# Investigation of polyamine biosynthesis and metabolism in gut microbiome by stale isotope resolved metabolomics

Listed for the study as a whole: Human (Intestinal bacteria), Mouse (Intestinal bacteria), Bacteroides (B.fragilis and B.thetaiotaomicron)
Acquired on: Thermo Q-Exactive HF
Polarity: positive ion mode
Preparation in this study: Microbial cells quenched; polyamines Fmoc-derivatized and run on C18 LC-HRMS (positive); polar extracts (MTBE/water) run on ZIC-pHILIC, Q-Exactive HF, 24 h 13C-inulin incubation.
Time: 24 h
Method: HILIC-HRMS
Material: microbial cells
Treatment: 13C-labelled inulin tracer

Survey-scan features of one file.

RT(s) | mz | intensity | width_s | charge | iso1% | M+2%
627 | 193.010 | 5.5e5 | 14 | - | - | -
627 | 158.165 | 3.4e5 | 58 | - | - | -
627 | 375.198 | 2.7e5 | 11 | - | - | -
627 | 397.195 | 2.5e5 | 16 | - | - | -
627 | 205.118 | 2.4e5 | 12 | - | - | -
627 | 320.145 | 2.3e5 | 15 | - | - | -
628 | 104.071 | 1.7e6 | 2 | - | - | -
628 | 118.086 | 8.2e5 | 10 | 1 | 6 | -
628 | 233.113 | 3.7e5 | 11 | 1 | 26 | -
628 | 90.055 | 2.4e5 | 2 | - | - | -
628 | 196.010 | 2.3e6 | 13 | 1 | 7 | 9
628 | 133.086 | 1.6e6 | 2 | 1 | 6 | -
628 | 286.151 | 7.9e5 | 12 | 1 | 12 | -
628 | 180.086 | 5.1e5 | 10 | - | - | -
628 | 160.172 | 3.3e5 | 87 | - | - | -
628 | 103.125 | 2.7e5 | 2 | - | - | -
628 | 120.011 | 2.2e5 | 11 | - | - | -
628 | 235.120 | 2.1e5 | 9 | - | - | -
628 | 191.066 | 2.0e5 | 20 | - | - | -
628 | 394.185 | 4.9e5 | 13 | 1 | 35 | -
628 | 372.187 | 4.1e5 | 9 | 1 | 17 | -
628 | 399.201 | 2.8e5 | 15 | - | - | -
628 | 481.054 | 2.6e5 | 8 | - | - | -
630 | 102.092 | 9.4e5 | 5 | - | - | -
630 | 79.022 | 4.5e5 | 2 | - | - | -
630 | 102.156 | 3.1e5 | 2 | - | - | -
630 | 398.198 | 2.5e5 | 18 | - | - | -
630 | 400.205 | 2.3e5 | 15 | - | - | -
631 | 74.097 | 2.5e6 | 7 | - | - | -
632 | 159.149 | 9.6e5 | 14 | - | - | -
632 | 161.156 | 9.5e5 | 13 | - | - | -
632 | 272.135 | 6.5e5 | 11 | - | - | -
632 | 162.159 | 3.6e5 | 13 | - | - | -
633 | 262.151 | 1.5e6 | 13 | - | - | -
633 | 291.166 | 2.4e5 | 13 | - | - | -
634 | 133.086 | 1.3e6 | 3 | - | - | -
634 | 136.021 | 1.9e6 | 29 | - | - | -
634 | 235.092 | 1.3e6 | 18 | - | - | -
634 | 214.107 | 5.5e5 | 10 | - | - | -
634 | 170.012 | 4.8e5 | 10 | - | - | -
634 | 279.146 | 3.9e5 | 9 | 1 | 22 | -
637 | 234.145 | 1.1e6 | 12 | - | - | -
637 | 372.101 | 2.2e5 | 5 | - | - | -
637 | 149.045 | 2.1e5 | 7 | - | - | -
638 | 349.171 | 2.6e5 | 12 | - | - | -
638 | 289.162 | 1.1e6 | 15 | 1 | 15 | -
638 | 277.096 | 2.5e5 | 15 | - | - | -
639 | 261.155 | 8.6e5 | 14 | - | - | -
639 | 301.046 | 9.1e5 | 12 | - | - | -
639 | 169.032 | 7.5e5 | 24 | 1 | 7 | -
639 | 275.171 | 6.1e5 | 14 | - | - | -
639 | 271.123 | 2.6e5 | 14 | 2 | 33 | -
640 | 303.177 | 8.7e5 | 11 | - | - | -
641 | 80.050 | 2.9e6 | 3 | - | - | -
641 | 104.071 | 1.4e6 | 12 | - | - | -
641 | 106.069 | 5.9e5 | 10 | - | - | -
641 | 89.042 | 3.6e5 | 11 | - | - | -
641 | 190.011 | 2.2e5 | 20 | - | - | -
645 | 80.050 | 2.5e6 | 6 | - | - | -
645 | 133.086 | 1.5e6 | 8 | - | - | -
645 | 104.071 | 1.3e6 | 4 | - | - | -
645 | 258.145 | 3.5e5 | 13 | - | - | -
645 | 319.172 | 2.6e5 | 13 | - | - | -
648 | 540.263 | 2.5e5 | 19 | - | - | -
649 | 204.134 | 1.4e6 | 13 | 1 | 11 | -
649 | 262.103 | 4.7e5 | 21 | - | - | -
649 | 348.070 | 4.1e5 | 13 | - | - | -
649 | 259.171 | 2.8e5 | 12 | - | - | -
649 | 133.086 | 1.1e6 | 2 | - | - | -
649 | 102.125 | 4.5e5 | 9 | - | - | -
650 | 133.086 | 1.1e6 | 2 | - | - | -
651 | 232.140 | 2.1e6 | 10 | 1 | 13 | -
651 | 234.077 | 2.6e5 | 30 | - | - | -
651 | 209.059 | 2.2e5 | 16 | - | - | -
651 | 145.019 | 2.0e5 | 19 | - | - | -
652 | 133.086 | 1.5e6 | 4 | - | - | -
652 | 188.001 | 7.0e5 | 39 | - | - | -
652 | 88.113 | 3.6e5 | 2 | - | - | -
652 | 262.140 | 3.1e5 | 15 | - | - | -
652 | 202.131 | 2.8e5 | 10 | 2 | 26 | -
655 | 161.128 | 7.1e5 | 15 | - | - | -
655 | 244.129 | 4.7e5 | 10 | 1 | 13 | -
656 | 228.170 | 6.1e5 | 22 | - | - | -
656 | 218.125 | 7.3e5 | 12 | - | - | -
656 | 144.011 | 5.0e5 | 8 | - | - | -
658 | 145.133 | 1.6e6 | 5 | - | - | -
658 | 162.022 | 2.2e5 | 18 | - | - | -
659 | 74.097 | 2.6e6 | 11 | - | - | -
659 | 80.050 | 2.3e6 | 4 | - | - | -
659 | 144.011 | 6.8e5 | 8 | 1 | 6 | 5
659 | 262.151 | 5.4e5 | 10 | 1 | 11 | 8
659 | 190.118 | 5.1e5 | 15 | - | - | -
659 | 304.161 | 4.5e5 | 11 | - | - | -
659 | 148.143 | 3.9e5 | 13 | - | - | -
659 | 126.001 | 3.2e5 | 14 | - | - | -
659 | 144.102 | 2.4e5 | 16 | - | - | -
662 | 80.050 | 2.2e6 | 2 | - | - | -
662 | 145.133 | 1.6e6 | 11 | - | - | -
662 | 133.086 | 1.3e6 | 8 | - | - | -
662 | 248.188 | 8.4e5 | 11 | - | - | -
662 | 219.134 | 4.5e5 | 15 | - | - | -
662 | 251.198 | 4.3e5 | 8 | - | - | -
662 | 246.181 | 1.2e6 | 9 | 1 | 25 | -
662 | 324.059 | 9.7e5 | 11 | - | - | -
662 | 276.155 | 5.7e5 | 20 | 1 | 15 | -
662 | 250.194 | 5.4e5 | 8 | - | - | -
662 | 247.140 | 4.8e5 | 10 | 1 | 10 | -
662 | 252.201 | 3.6e5 | 9 | - | - | -
662 | 249.191 | 3.4e5 | 11 | - | - | -
662 | 329.076 | 2.3e5 | 10 | - | - | -
665 | 74.097 | 1.8e6 | 3 | - | - | -
665 | 80.050 | 1.6e6 | 2 | - | - | -
665 | 112.051 | 5.7e5 | 14 | - | - | -
665 | 195.113 | 2.8e5 | 16 | - | - | -
665 | 286.151 | 2.6e5 | 8 | 1 | 14 | -
666 | 80.050 | 1.9e6 | 2 | - | - | -
666 | 102.125 | 3.4e5 | 7 | - | - | -
666 | 371.101 | 7.7e5 | 4 | 1 | 25 | 16
666 | 243.026 | 3.5e5 | 21 | 1 | 20 | -
666 | 185.989 | 3.2e5 | 10 | - | - | -
670 | 136.021 | 2.1e6 | 37 | - | - | -
670 | 133.086 | 1.4e6 | 5 | - | - | -
670 | 136.062 | 9.6e5 | 22 | - | - | -
670 | 178.017 | 8.8e5 | 11 | - | - | -
670 | 139.112 | 8.6e5 | 6 | - | - | -
670 | 132.011 | 3.7e5 | 10 | - | - | -
670 | 173.985 | 2.0e5 | 10 | - | - | -
672 | 235.038 | 2.0e5 | 9 | - | - | -
673 | 74.097 | 2.4e6 | 17 | - | - | -
673 | 80.050 | 2.2e6 | 2 | - | - | -
673 | 76.076 | 5.9e5 | 14 | - | - | -
674 | 226.155 | 2.0e6 | 17 | 1 | 11 | -
674 | 355.062 | 6.1e5 | 12 | - | - | -
674 | 250.982 | 4.0e5 | 13 | - | - | -
675 | 272.135 | 2.2e5 | 9 | - | - | -
676 | 104.071 | 9.7e5 | 3 | - | - | -
678 | 293.098 | 3.5e5 | 3 | - | - | -
679 | 208.027 | 3.7e5 | 14 | - | - | -
681 | 139.112 | 6.4e5 | 5 | - | - | -
681 | 402.045 | 5.3e5 | 16 | - | - | -
681 | 136.062 | 4.2e5 | 13 | - | - | -
683 | 74.097 | 2.6e6 | 1 | - | - | -
683 | 103.125 | 2.1e5 | 20 | - | - | -
685 | 74.097 | 2.1e6 | 1 | - | - | -
685 | 148.143 | 3.9e5 | 9 | - | - | -
685 | 273.037 | 2.3e5 | 13 | 1 | 26 | 19
687 | 104.071 | 1.3e6 | 5 | - | - | -
687 | 139.112 | 6.6e5 | 12 | - | - | -
687 | 128.107 | 3.5e5 | 19 | - | - | -
688 | 130.114 | 2.0e5 | 12 | - | - | -
689 | 80.050 | 2.9e6 | 23 | - | - | -
689 | 133.086 | 1.3e6 | 2 | 1 | 8 | -
689 | 88.076 | 6.2e5 | 49 | - | - | -
689 | 148.143 | 3.5e5 | 5 | - | - | -
689 | 432.002 | 2.6e5 | 16 | - | - | -
689 | 60.045 | 7.9e5 | 15 | - | - | -
693 | 201.984 | 2.9e6 | 11 | 1 | 4 | 9
693 | 60.045 | 5.0e5 | 3 | - | - | -
693 | 219.010 | 3.8e5 | 11 | - | - | -
696 | 133.086 | 1.1e6 | 7 | - | - | -
699 | 133.086 | 1.5e6 | 3 | - | - | -
699 | 104.071 | 1.3e6 | 9 | - | - | -
699 | 60.045 | 8.3e5 | 5 | - | - | -
699 | 102.092 | 7.6e5 | 19 | - | - | -
699 | 133.125 | 3.6e5 | 3 | - | - | -
701 | 74.097 | 2.4e6 | 14 | - | - | -
701 | 133.086 | 1.2e6 | 4 | - | - | -
702 | 153.127 | 4.7e5 | 27 | - | - | -
702 | 136.021 | 1.8e6 | 27 | - | - | -
702 | 205.118 | 3.3e5 | 12 | 1 | 12 | -
702 | 134.045 | 3.1e5 | 14 | 1 | 8 | -
702 | 142.086 | 3.0e5 | 12 | - | - | -
702 | 177.051 | 2.4e5 | 11 | - | - | -
702 | 186.016 | 2.1e5 | 23 | - | - | -
702 | 431.108 | 2.2e5 | 13 | - | - | -
703 | 427.095 | 1.1e6 | 13 | 1 | 20 | 19
704 | 398.014 | 2.4e5 | 15 | - | - | -
707 | 80.050 | 1.9e6 | 2 | - | - | -
707 | 133.086 | 1.2e6 | 4 | - | - | -
707 | 116.098 | 3.1e5 | 2 | - | - | -
708 | 364.064 | 2.9e5 | 13 | - | - | -
709 | 137.138 | 2.6e5 | 4 | - | - | -
709 | 135.131 | 2.5e5 | 4 | - | - | -
710 | 116.098 | 7.5e5 | 3 | - | - | -
710 | 133.086 | 1.1e6 | 7 | - | - | -
710 | 173.092 | 6.5e5 | 16 | - | - | -
710 | 101.060 | 5.2e5 | 8 | - | - | -
710 | 325.052 | 4.6e5 | 19 | - | - | -
710 | 321.075 | 4.1e5 | 15 | - | - | -
710 | 135.131 | 4.1e5 | 2 | - | - | -
710 | 307.041 | 3.7e5 | 17 | 1 | 14 | -
710 | 298.163 | 2.1e5 | 12 | 2 | 34 | -
711 | 400.030 | 1.4e6 | 13 | 1 | 14 | -
711 | 341.047 | 2.0e5 | 15 | 1 | 13 | -
712 | 116.098 | 7.1e5 | 2 | - | - | -
713 | 80.050 | 1.5e6 | 2 | - | - | -
714 | 80.050 | 1.8e6 | 3 | - | - | -
716 | 321.120 | 1.8e6 | 11 | 1 | 12 | 3
716 | 116.098 | 1.5e6 | 5 | - | - | -
716 | 319.113 | 1.2e6 | 15 | - | - | -
716 | 282.119 | 9.3e5 | 13 | 1 | 7 | -
716 | 137.138 | 7.8e5 | 12 | - | - | -
716 | 135.131 | 6.7e5 | 7 | - | - | -
716 | 261.037 | 3.1e5 | 10 | 1 | 15 | 11
716 | 243.026 | 2.6e5 | 11 | 1 | 16 | -
716 | 278.063 | 2.5e5 | 11 | 1 | 19 | -
716 | 225.016 | 2.5e5 | 11 | 1 | 22 | -
716 | 127.039 | 2.2e5 | 7 | - | - | -
716 | 402.025 | 2.0e5 | 12 | - | - | -
717 | 136.021 | 1.6e6 | 6 | - | - | -
717 | 281.116 | 3.0e5 | 12 | - | - | -
717 | 320.117 | 2.4e5 | 15 | - | - | -
718 | 80.050 | 2.6e6 | 10 | - | - | -
718 | 132.121 | 1.9e6 | 14 | - | - | -
718 | 104.071 | 1.2e6 | 14 | - | - | -
718 | 134.128 | 8.0e5 | 12 | - | - | -
718 | 101.060 | 6.3e5 | 3 | - | - | -
718 | 72.081 | 2.6e5 | 19 | - | - | -
721 | 74.097 | 2.4e6 | 4 | - | - | -
723 | 116.098 | 1.3e6 | 4 | - | - | -
723 | 139.112 | 9.0e5 | 34 | - | - | -
723 | 123.055 | 8.0e5 | 14 | - | - | -
723 | 270.192 | 3.0e5 | 23 | - | - | -
723 | 128.070 | 2.7e5 | 16 | - | - | -
723 | 197.123 | 2.5e5 | 10 | 1 | 18 | -
724 | 104.071 | 8.7e5 | 2 | - | - | -
726 | 87.092 | 3.5e5 | 16 | - | - | -
726 | 74.097 | 2.9e6 | 13 | - | - | -
726 | 104.071 | 8.5e5 | 3 | - | - | -
726 | 89.099 | 4.5e5 | 14 | - | - | -
727 | 263.087 | 6.8e5 | 17 | - | - | -
727 | 135.131 | 2.6e5 | 3 | - | - | -
727 | 377.130 | 2.0e5 | 13 | - | - | -
728 | 80.050 | 1.7e6 | 2 | - | - | -
729 | 139.112 | 5.5e5 | 2 | - | - | -
729 | 266.097 | 2.4e5 | 14 | 1 | 18 | -
731 | 102.092 | 5.5e5 | 2 | - | - | -
732 | 60.045 | 5.9e5 | 3 | - | - | -
732 | 137.610 | 5.7e5 | 5 | - | - | -
733 | 80.050 | 1.9e6 | 7 | - | - | -
733 | 104.071 | 9.2e5 | 6 | - | - | -
733 | 60.045 | 6.1e5 | 2 | - | - | -
736 | 137.610 | 8.1e5 | 9 | - | - | -
736 | 133.125 | 6.5e5 | 3 | - | - | -
736 | 60.045 | 5.5e5 | 3 | - | - | -
736 | 146.027 | 2.6e5 | 14 | - | - | -
737 | 136.021 | 1.5e6 | 14 | - | - | -
737 | 400.030 | 9.9e5 | 16 | - | - | -
737 | 313.052 | 8.4e5 | 16 | - | - | -
737 | 139.112 | 7.1e5 | 8 | - | - | -
737 | 238.038 | 2.3e5 | 15 | - | - | -
738 | 80.050 | 2.5e6 | 7 | - | - | -
738 | 109.124 | 6.6e5 | 12 | - | - | -
738 | 88.076 | 5.4e5 | 5 | - | - | -
739 | 139.112 | 5.7e5 | 2 | - | - | -
743 | 80.050 | 2.8e6 | 3 | - | - | -
743 | 133.086 | 1.4e6 | 6 | - | - | -
743 | 104.071 | 1.2e6 | 7 | - | - | -
743 | 88.076 | 5.3e5 | 9 | - | - | -
743 | 122.081 | 4.4e5 | 150 | - | - | -
743 | 216.632 | 2.3e5 | 9 | 1 | 18 | -
743 | 175.144 | 1.7e6 | 8 | 1 | 10 | -
743 | 278.269 | 8.8e5 | 317 | - | - | -
743 | 60.045 | 8.6e5 | 10 | - | - | -
743 | 200.139 | 8.0e5 | 11 | 1 | 9 | -
743 | 139.112 | 7.2e5 | 6 | - | - | -
743 | 101.060 | 6.4e5 | 32 | - | - | -
743 | 160.108 | 2.7e5 | 15 | 1 | 15 | -
743 | 133.125 | 2.5e5 | 2 | - | - | -
743 | 158.165 | 2.2e5 | 20 | - | - | -
743 | 136.021 | 2.0e6 | 13 | - | - | -
745 | 74.061 | 2.9e6 | 4 | - | - | -
745 | 104.071 | 8.6e5 | 5 | - | - | -
746 | 270.010 | 4.4e5 | 22 | - | - | -
746 | 266.658 | 2.1e5 | 12 | - | - | -
749 | 195.123 | 3.4e5 | 13 | - | - | -
751 | 278.572 | 2.3e5 | 13 | 2 | 32 | -
752 | 74.097 | 2.4e6 | 9 | - | - | -
752 | 136.021 | 1.4e6 | 1 | - | - | -
752 | 88.076 | 4.5e5 | 5 | - | - | -
753 | 74.061 | 2.9e6 | 2 | - | - | -
753 | 80.050 | 2.2e6 | 6 | - | - | -
753 | 60.045 | 6.4e5 | 5 | - | - | -
754 | 136.021 | 1.2e6 | 8 | - | - | -
756 | 248.021 | 5.5e5 | 10 | - | - | -
756 | 230.995 | 2.7e5 | 11 | - | - | -
756 | 74.061 | 2.0e6 | 2 | - | - | -
756 | 133.028 | 1.8e6 | 3 | - | - | -
756 | 88.076 | 3.3e5 | 2 | - | - | -
759 | 250.061 | 4.1e5 | 13 | - | - | -
760 | 74.061 | 2.3e6 | 4 | - | - | -
760 | 168.989 | 3.4e5 | 14 | - | - | -
760 | 248.076 | 3.2e5 | 23 | - | - | -
761 | 136.021 | 1.8e6 | 1 | - | - | -
762 | 80.050 | 2.6e6 | 9 | - | - | -
762 | 60.045 | 7.1e5 | 3 | - | - | -
762 | 88.076 | 5.1e5 | 7 | - | - | -
765 | 80.050 | 1.9e6 | 2 | - | - | -
765 | 60.045 | 6.6e5 | 6 | 1 | 3 | -
766 | 74.097 | 2.4e6 | 4 | - | - | -
767 | 74.061 | 2.3e6 | 3 | - | - | -
767 | 73.065 | 1.3e6 | 3 | - | - | -
767 | 521.154 | 4.8e5 | 17 | 1 | 23 | -
767 | 88.076 | 3.5e5 | 1 | - | - | -
767 | 280.048 | 3.3e5 | 11 | 1 | 20 | -
767 | 282.055 | 2.3e5 | 8 | - | - | -
767 | 284.062 | 2.2e5 | 9 | - | - | -
767 | 285.065 | 2.0e5 | 10 | - | - | -
768 | 136.021 | 1.5e6 | 7 | - | - | -
768 | 296.258 | 2.1e5 | 203 | - | - | -
768 | 74.097 | 2.6e6 | 2 | - | - | -
768 | 80.050 | 1.9e6 | 3 | - | - | -
769 | 101.060 | 6.1e5 | 3 | 1 | 7 | -
769 | 117.102 | 3.2e5 | 15 | - | - | -
770 | 133.086 | 1.4e6 | 9 | - | - | -
770 | 104.071 | 6.6e5 | 5 | - | - | -
772 | 136.021 | 1.6e6 | 9 | - | - | -
772 | 134.117 | 2.6e5 | 14 | - | - | -
772 | 203.150 | 2.5e6 | 14 | 1 | 9 | -
772 | 234.061 | 2.0e5 | 12 | - | - | -
773 | 80.050 | 2.5e6 | 9 | - | - | -
773 | 104.071 | 9.1e5 | 4 | - | - | -
777 | 104.071 | 1.0e6 | 4 | - | - | -
777 | 60.045 | 7.3e5 | 7 | - | - | -
778 | 73.065 | 2.3e6 | 5 | - | - | -
778 | 101.060 | 6.6e5 | 6 | - | - | -
779 | 74.061 | 2.2e6 | 2 | - | - | -
779 | 60.045 | 6.3e5 | 3 | - | - | -
780 | 74.061 | 2.6e6 | 3 | - | - | -
780 | 136.021 | 1.4e6 | 5 | - | - | -
780 | 189.134 | 2.0e5 | 19 | - | - | -
782 | 74.097 | 2.8e6 | 5 | - | - | -
782 | 104.071 | 1.0e6 | 3 | - | - | -
782 | 60.045 | 7.1e5 | 6 | - | - | -
782 | 80.050 | 2.3e6 | 7 | - | - | -
783 | 136.021 | 1.6e6 | 2 | - | - | -
786 | 136.021 | 1.4e6 | 2 | - | - | -
786 | 148.060 | 3.2e5 | 18 | - | - | -
787 | 74.097 | 2.5e6 | 4 | - | - | -
789 | 136.021 | 1.3e6 | 2 | - | - | -
789 | 101.060 | 7.0e5 | 11 | - | - | -
790 | 60.045 | 6.5e5 | 4 | - | - | -
790 | 313.015 | 2.7e5 | 10 | - | - | -
791 | 74.097 | 1.9e6 | 1 | - | - | -
792 | 136.021 | 1.7e6 | 7 | - | - | -
793 | 80.050 | 2.6e6 | 9 | - | - | -
793 | 133.086 | 1.5e6 | 5 | - | - | -
793 | 104.071 | 1.1e6 | 11 | - | - | -
793 | 60.045 | 8.5e5 | 3 | - | - | -
793 | 88.076 | 5.5e5 | 26 | - | - | -
793 | 122.081 | 4.5e5 | 43 | - | - | -
793 | 147.113 | 3.2e5 | 17 | - | - | -
793 | 148.060 | 3.1e5 | 33 | - | - | -
793 | 388.127 | 2.0e5 | 4 | - | - | -
794 | 101.060 | 5.2e5 | 1 | - | - | -
796 | 60.045 | 8.5e5 | 6 | - | - | -
796 | 119.107 | 2.0e5 | 2 | - | - | -
797 | 136.021 | 1.2e6 | 2 | - | - | -
797 | 215.655 | 6.6e5 | 14 | 2 | 21 | -
797 | 230.150 | 5.0e5 | 19 | - | - | -
797 | 256.176 | 2.7e5 | 27 | - | - | -
798 | 266.161 | 6.6e5 | 19 | 1 | 15 | -
799 | 151.625 | 9.9e5 | 19 | 2 | 16 | -
799 | 133.584 | 3.3e5 | 19 | - | - | -
800 | 136.062 | 2.8e5 | 5 | - | - | -
803 | 104.071 | 8.2e5 | 4 | - | - | -
803 | 145.122 | 2.9e5 | 2 | - | - | -
805 | 186.124 | 5.0e5 | 15 | - | - | -
805 | 529.072 | 2.7e5 | 12 | 1 | 22 | -
807 | 74.097 | 2.5e6 | 1 | - | - | -
807 | 136.021 | 1.9e6 | 12 | - | - | -
807 | 104.071 | 7.8e5 | 2 | - | - | -
807 | 136.062 | 3.2e5 | 26 | - | - | -
807 | 179.128 | 2.5e5 | 19 | - | - | -
808 | 80.050 | 2.5e6 | 9 | - | - | -
808 | 60.045 | 8.5e5 | 9 | - | - | -
808 | 101.060 | 7.1e5 | 9 | - | - | -
808 | 88.076 | 5.6e5 | 16 | - | - | -
810 | 299.036 | 2.9e5 | 15 | - | - | -
810 | 255.158 | 3.3e5 | 19 | - | - | -
812 | 80.050 | 2.4e6 | 5 | - | - | -
812 | 73.065 | 2.2e6 | 14 | - | - | -
812 | 136.021 | 1.4e6 | 6 | - | - | -
812 | 190.163 | 3.8e5 | 15 | - | - | -
812 | 144.138 | 3.7e5 | 16 | - | - | -
812 | 145.122 | 3.6e5 | 8 | - | - | -
815 | 308.091 | 2.1e5 | 10 | - | - | -
817 | 80.050 | 2.5e6 | 5 | - | - | -
817 | 133.086 | 1.5e6 | 17 | - | - | -
817 | 60.045 | 8.8e5 | 4 | - | - | -
817 | 101.060 | 7.3e5 | 5 | 1 | 8 | -
817 | 88.076 | 5.4e5 | 11 | - | - | -
817 | 122.081 | 4.4e5 | 9 | - | - | -
817 | 136.021 | 1.5e6 | 3 | - | - | -
817 | 145.122 | 3.2e5 | 3 | - | - | -
819 | 74.097 | 2.2e6 | 2 | - | - | -
820 | 80.050 | 1.8e6 | 3 | - | - | -
820 | 104.071 | 7.9e5 | 5 | - | - | -
820 | 145.122 | 2.9e5 | 4 | - | - | -
820 | 74.097 | 2.2e6 | 2 | - | - | -
